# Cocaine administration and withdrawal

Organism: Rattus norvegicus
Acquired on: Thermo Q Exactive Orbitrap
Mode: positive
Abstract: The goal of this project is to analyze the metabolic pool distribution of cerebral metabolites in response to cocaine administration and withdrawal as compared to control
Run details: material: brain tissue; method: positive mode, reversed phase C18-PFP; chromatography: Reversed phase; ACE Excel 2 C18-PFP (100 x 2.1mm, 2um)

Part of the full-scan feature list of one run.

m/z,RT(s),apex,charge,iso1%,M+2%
990.6,230,2.7e4,1,76,-
233.2,230,2.5e4,-,-,-
229.1,230,2.4e4,-,-,-
458.7,230,8.7e4,-,-,-
228.1,230,5.9e4,-,-,-
459.5,230,4.7e4,-,-,-
744.0,230,3.9e4,-,-,-
903.7,230,3.5e4,-,-,-
272.0,230,3.2e4,-,-,-
450.9,230,2.7e4,-,-,-
455.4,231,7.2e4,1,35,20
351.0,231,7.1e4,-,-,-
316.1,231,4.4e4,-,-,-
744.7,231,4.0e4,1,35,-
469.7,231,3.5e4,-,-,-
212.1,231,3.0e4,-,-,-
779.5,231,9.5e4,-,-,-
857.5,231,8.9e4,1,34,25
317.2,231,8.4e4,-,-,-
714.9,231,7.9e4,-,-,-
845.8,231,3.2e4,-,-,-
660.0,231,3.0e4,-,-,-
901.4,231,2.8e4,-,-,-
386.2,231,2.8e4,-,-,-
356.2,231,2.6e4,-,-,-
333.2,232,8.9e4,-,-,-
206.1,232,8.8e4,-,-,-
952.7,232,6.4e4,1,30,-
898.9,232,5.7e4,1,53,-
355.3,232,2.6e4,-,-,-
189.1,232,4.5e4,-,-,-
548.5,232,4.5e4,1,25,-
157.2,232,4.1e4,-,-,-
890.7,232,2.9e4,-,-,-
849.7,232,2.9e4,-,-,-
879.7,233,8.1e4,-,-,-
620.9,233,1.2e5,-,-,-
352.1,233,1.1e5,1,22,-
325.3,233,9.7e4,1,27,-
628.3,233,8.5e4,-,-,-
